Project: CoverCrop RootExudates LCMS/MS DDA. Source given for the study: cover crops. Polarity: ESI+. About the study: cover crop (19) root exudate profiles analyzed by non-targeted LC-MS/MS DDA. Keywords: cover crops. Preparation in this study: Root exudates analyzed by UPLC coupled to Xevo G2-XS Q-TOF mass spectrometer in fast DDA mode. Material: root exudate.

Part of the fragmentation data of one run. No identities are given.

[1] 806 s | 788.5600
{788.568 : 10000, 748.343 : 524, 696.478 : 374, 616.076 : 412, 560.373 : 656, 531.498 : 450, 315.223 : 805, 133.082 : 374, 127.074 : 506, 107.086 : 337}

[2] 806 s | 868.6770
{868.670 : 10000, 787.333 : 403, 677.458 : 587, 636.412 : 536, 573.783 : 470, 545.467 : 436, 489.197 : 654, 485.389 : 738, 312.342 : 419, 227.203 : 1647}

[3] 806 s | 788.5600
{788.565 : 10000, 782.023 : 373, 760.475 : 343, 720.804 : 373, 695.511 : 821, 662.931 : 313, 507.364 : 388, 411.217 : 537, 305.177 : 582, 175.133 : 358}

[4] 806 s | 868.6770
{868.672 : 10000, 860.630 : 638, 742.438 : 912, 670.459 : 669, 561.346 : 638, 445.308 : 1003, 443.339 : 760, 227.218 : 1094, 227.201 : 4407, 167.065 : 669}

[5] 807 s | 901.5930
{901.580 : 10000, 882.605 : 275, 856.620 : 406, 818.923 : 251, 817.452 : 514, 772.948 : 526, 742.807 : 406, 459.557 : 311, 323.219 : 239, 117.090 : 239}

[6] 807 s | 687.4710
{651.905 : 2654, 634.586 : 3098, 515.386 : 10000, 515.367 : 3982, 503.305 : 2987, 427.191 : 2654, 390.260 : 3318, 386.259 : 4204, 353.214 : 2434, 291.188 : 2654}

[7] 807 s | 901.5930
{901.585 : 10000, 859.597 : 285, 791.445 : 206, 782.286 : 263, 740.828 : 228, 506.680 : 217, 231.156 : 274, 173.117 : 468, 145.099 : 240, 140.960 : 240}

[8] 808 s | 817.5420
{817.533 : 10000, 771.290 : 414, 730.109 : 430, 575.318 : 381, 527.362 : 348, 402.218 : 364, 356.075 : 348, 328.246 : 348, 327.255 : 414, 202.118 : 331}

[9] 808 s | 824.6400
{824.639 : 10000, 771.600 : 1566, 679.492 : 2915, 670.369 : 1131, 641.433 : 1305, 509.382 : 914, 398.273 : 914, 227.210 : 944, 227.199 : 5106, 113.058 : 1001}

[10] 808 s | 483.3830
{474.106 : 1152, 442.332 : 3391, 442.305 : 10000, 442.289 : 5263, 286.687 : 2048, 284.186 : 2176, 277.214 : 1280, 189.012 : 1856, 133.086 : 1920}

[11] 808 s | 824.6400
{824.652 : 10000, 725.489 : 519, 666.455 : 469, 551.514 : 469, 477.278 : 503, 467.811 : 435, 359.267 : 603, 309.226 : 469, 271.223 : 435, 227.201 : 3130}

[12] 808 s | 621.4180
{606.042 : 10000, 603.509 : 8001, 501.955 : 7428, 495.294 : 6286, 423.370 : 7712, 357.274 : 6859, 318.160 : 7428, 282.145 : 8570, 268.333 : 6002, 183.064 : 6286}

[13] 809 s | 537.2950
{467.265 : 1875, 467.233 : 10000, 397.183 : 875, 397.154 : 3657, 328.089 : 1125, 283.169 : 1600, 272.220 : 675, 219.129 : 625, 215.187 : 725, 111.119 : 825}

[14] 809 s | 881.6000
{821.521 : 3906, 818.764 : 10000, 749.437 : 3749, 619.139 : 4843, 581.322 : 3749, 580.549 : 6091, 579.544 : 3124, 435.221 : 3124, 291.227 : 5000, 117.094 : 4843}

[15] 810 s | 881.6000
{881.602 : 10000, 799.927 : 850, 732.733 : 1093, 713.431 : 1215, 705.568 : 810, 665.362 : 3726, 645.412 : 972, 445.323 : 729, 302.702 : 1174, 240.774 : 1578}

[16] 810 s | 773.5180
{773.522 : 10000, 689.357 : 348, 601.515 : 403, 582.438 : 375, 548.534 : 612, 414.227 : 654, 346.215 : 668, 291.221 : 584, 243.218 : 348, 119.090 : 375}

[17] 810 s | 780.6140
{780.620 : 10000, 763.545 : 842, 712.920 : 1575, 700.554 : 1302, 660.870 : 760, 659.436 : 896, 551.514 : 1221, 466.438 : 760, 447.330 : 787, 83.088 : 977}

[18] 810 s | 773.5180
{773.507 : 10000, 723.488 : 739, 654.392 : 650, 602.500 : 851, 542.384 : 1187, 503.116 : 627, 374.303 : 560, 313.224 : 605, 276.193 : 806, 230.154 : 1187}

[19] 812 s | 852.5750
{852.576 : 10000, 799.637 : 778, 793.772 : 861, 789.642 : 555, 771.624 : 917, 719.547 : 1028, 599.512 : 722, 465.226 : 528, 447.102 : 778, 176.141 : 611}

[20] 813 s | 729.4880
{641.411 : 6381, 552.477 : 5343, 487.289 : 3621, 461.313 : 7072, 454.162 : 3621, 417.267 : 10000, 306.210 : 3793, 241.082 : 4483, 173.147 : 3621, 153.164 : 3448}

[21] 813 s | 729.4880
{729.493 : 10000, 695.466 : 479, 632.425 : 516, 567.459 : 387, 500.191 : 424, 496.342 : 406, 389.250 : 461, 373.145 : 498, 350.308 : 608, 214.107 : 498}

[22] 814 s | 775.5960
{755.033 : 10000, 735.481 : 4773, 731.491 : 4545, 642.971 : 5000, 591.378 : 6588, 542.278 : 5455, 541.234 : 5000, 331.201 : 4773, 175.126 : 5910, 165.133 : 8635}

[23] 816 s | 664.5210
{664.530 : 354, 552.350 : 307, 447.319 : 543, 228.207 : 1492, 227.213 : 3552, 227.201 : 10000}

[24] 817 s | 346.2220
{328.293 : 7241, 289.178 : 8276, 289.166 : 7241, 255.080 : 6897, 245.083 : 6897, 231.142 : 7586, 180.056 : 10000, 149.096 : 6552, 97.107 : 7931}

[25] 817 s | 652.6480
{635.673 : 698, 635.643 : 1760, 634.655 : 10000, 477.296 : 782, 340.373 : 698, 340.354 : 1676, 330.334 : 1285, 289.121 : 1006, 268.296 : 922, 263.192 : 698}

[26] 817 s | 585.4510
{487.298 : 6024, 313.239 : 6384, 282.291 : 4699, 280.174 : 3133, 270.186 : 3495, 263.183 : 2891, 253.268 : 3374, 215.054 : 10000, 180.140 : 3616, 177.107 : 4336}

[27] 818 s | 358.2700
{343.287 : 3227, 331.321 : 5966, 315.188 : 3871, 219.049 : 4356, 193.160 : 3227, 180.917 : 3064, 123.081 : 4517, 116.056 : 8869, 109.100 : 3227, 95.091 : 10000}

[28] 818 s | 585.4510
{567.516 : 3333, 541.495 : 3501, 389.243 : 3666, 358.325 : 3501, 334.273 : 3333, 326.227 : 3501, 323.045 : 4334, 280.155 : 3834, 134.092 : 3168, 133.085 : 10000}

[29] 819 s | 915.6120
{915.598 : 10000, 857.474 : 715, 765.557 : 556, 577.996 : 953, 452.164 : 556, 415.320 : 688, 401.220 : 662, 287.179 : 530, 249.173 : 556, 115.073 : 530}

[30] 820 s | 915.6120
{915.614 : 10000, 881.582 : 1183, 781.687 : 704, 767.856 : 1126, 757.442 : 591, 534.130 : 789, 524.517 : 732, 497.413 : 591, 270.711 : 563, 117.086 : 901}

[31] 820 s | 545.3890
{523.153 : 4233, 456.275 : 10000, 446.284 : 4426, 425.959 : 5387, 391.374 : 5196, 363.178 : 4809, 355.237 : 4617, 277.105 : 3654, 267.210 : 4426, 207.148 : 4809}

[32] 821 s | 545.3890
{528.358 : 6896, 528.272 : 6207, 526.113 : 6554, 461.174 : 8964, 446.306 : 10000, 295.183 : 8275, 158.096 : 6554, 121.099 : 7586, 89.058 : 7586}

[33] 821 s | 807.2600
{765.998 : 7020, 761.539 : 5744, 753.693 : 5744, 696.418 : 8296, 555.885 : 6384, 369.150 : 7020, 293.106 : 8296, 278.229 : 10000, 274.181 : 4892, 247.059 : 8084}

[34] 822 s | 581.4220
{528.618 : 9003, 343.337 : 7003, 335.225 : 7335, 294.064 : 6000, 252.204 : 10000, 208.039 : 7335, 202.209 : 6671, 151.099 : 8671, 99.117 : 7335, 83.085 : 6000}

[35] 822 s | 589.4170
{549.955 : 5366, 364.265 : 4879, 343.206 : 7559, 333.272 : 4634, 257.128 : 4879, 250.253 : 5121, 187.062 : 10000, 173.136 : 5121, 165.088 : 5855, 107.091 : 7075}

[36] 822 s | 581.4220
{555.352 : 3389, 554.325 : 6271, 545.423 : 3051, 539.253 : 5084, 415.391 : 3051, 405.964 : 10000, 330.273 : 4067, 147.073 : 5422, 113.130 : 3560}

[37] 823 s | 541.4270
{524.512 : 3033, 482.199 : 4097, 436.181 : 3640, 423.176 : 3033, 327.193 : 3033, 219.102 : 5311, 139.099 : 4097, 133.093 : 3980, 133.088 : 10000, 89.051 : 4247}

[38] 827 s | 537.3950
{497.356 : 3878, 478.448 : 10000, 380.253 : 3674, 374.099 : 5511, 338.242 : 3674, 295.222 : 3878, 282.284 : 8977, 256.253 : 5104, 224.261 : 6326}

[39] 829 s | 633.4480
{633.455 : 10000, 600.839 : 929, 574.305 : 882, 560.021 : 929, 551.065 : 975, 486.521 : 836, 321.170 : 1997, 179.174 : 1533}

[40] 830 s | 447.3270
{429.098 : 596, 406.418 : 561, 395.367 : 473, 343.020 : 1209, 264.779 : 701, 253.149 : 630, 224.064 : 771, 150.029 : 561, 149.024 : 10000, 72.093 : 438}

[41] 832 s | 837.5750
{837.563 : 10000, 801.659 : 623, 778.620 : 1047, 649.540 : 923, 582.479 : 524, 562.378 : 1047, 537.488 : 698, 501.311 : 673, 417.043 : 873, 333.280 : 524}

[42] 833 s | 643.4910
{503.303 : 2637, 459.292 : 10000, 459.277 : 3165, 427.297 : 2770, 398.387 : 2901, 369.304 : 3297, 357.134 : 5407, 177.116 : 3297, 133.088 : 5540, 89.058 : 2637}

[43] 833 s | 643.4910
{643.492 : 10000, 564.446 : 2703, 475.324 : 4052, 459.292 : 1975, 399.278 : 1975, 397.655 : 4573, 373.352 : 1975, 261.221 : 3740, 177.118 : 5093, 87.043 : 2286}

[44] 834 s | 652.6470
{635.666 : 1838, 635.648 : 1587, 634.652 : 10000, 634.627 : 3528, 616.638 : 1393, 607.365 : 1393, 590.547 : 813, 368.393 : 2119, 284.298 : 3020, 187.133 : 900}

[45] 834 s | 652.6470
{636.661 : 917, 635.672 : 1805, 634.653 : 10000, 561.381 : 1111, 439.397 : 1639, 368.388 : 1055, 284.297 : 1587, 275.144 : 778, 266.288 : 1139, 171.116 : 667}

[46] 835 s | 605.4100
{605.414 : 10000, 546.538 : 801, 474.308 : 858, 372.142 : 515, 372.122 : 572, 371.137 : 829, 357.118 : 544, 323.259 : 744, 271.244 : 515, 99.084 : 1201}

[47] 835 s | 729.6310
{657.511 : 8847, 543.289 : 8076, 539.347 : 7691, 396.262 : 8462, 334.228 : 7691, 187.095 : 9229, 163.143 : 6924, 59.057 : 10000}

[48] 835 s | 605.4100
{578.425 : 3883, 520.400 : 10000, 389.321 : 3731, 341.972 : 3883, 341.303 : 2986, 283.288 : 4330, 210.155 : 2986, 196.126 : 3583, 157.122 : 3583, 150.129 : 2986}

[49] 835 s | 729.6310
{729.629 : 10000, 695.491 : 2539, 684.485 : 1839, 630.411 : 2101, 627.781 : 2802, 511.330 : 2276, 419.196 : 2014, 363.264 : 2539, 279.095 : 3240, 213.122 : 3152}

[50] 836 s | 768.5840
{751.632 : 6413, 735.616 : 8464, 552.523 : 5386, 543.328 : 5898, 512.131 : 5130, 379.280 : 6157, 301.216 : 5386, 282.218 : 5386, 207.030 : 10000, 163.146 : 5130}

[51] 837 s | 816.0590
{816.060 : 10000, 731.498 : 261, 628.079 : 216, 560.662 : 318, 560.425 : 216, 514.620 : 341, 455.284 : 295, 397.888 : 352, 184.134 : 204, 138.113 : 227}

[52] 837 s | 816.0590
{816.065 : 10000, 716.986 : 201, 670.456 : 172, 389.283 : 172, 371.247 : 239}

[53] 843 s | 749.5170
{749.526 : 10000, 703.549 : 764, 657.510 : 1964, 645.230 : 491, 547.439 : 518, 533.392 : 491, 533.375 : 521, 87.118 : 682}

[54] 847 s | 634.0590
{622.397 : 4678, 543.336 : 3828, 468.938 : 5103, 353.259 : 4041, 291.227 : 10000}

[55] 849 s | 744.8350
{744.830 : 10000, 718.475 : 3182, 664.515 : 4092, 651.073 : 3182, 590.385 : 4547, 569.371 : 5607, 506.334 : 3031, 411.254 : 2727, 305.234 : 2727, 124.089 : 3031}

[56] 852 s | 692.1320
{692.139 : 10000, 673.546 : 343, 619.381 : 531, 522.106 : 309, 465.847 : 343, 435.075 : 326, 426.754 : 343, 224.063 : 343, 115.112 : 309, 101.094 : 377}

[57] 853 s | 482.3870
{442.316 : 1003, 442.300 : 3909, 441.306 : 10000, 436.278 : 839, 415.177 : 464, 313.226 : 786, 283.172 : 1249, 198.198 : 553, 133.088 : 464, 89.060 : 750}

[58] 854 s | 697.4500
{681.398 : 6763, 634.658 : 5292, 615.926 : 5881, 544.298 : 7353, 528.084 : 7353, 504.115 : 5292, 390.255 : 5292, 307.284 : 10000}

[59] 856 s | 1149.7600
{1110.005 : 10000, 876.393 : 6935, 869.193 : 2666, 354.944 : 4134}

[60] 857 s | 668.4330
{668.425 : 10000, 605.523 : 2565, 434.360 : 1760, 430.090 : 1686, 373.305 : 2198, 366.039 : 2785, 342.213 : 1906, 341.004 : 1613, 165.131 : 2565, 147.072 : 1760}
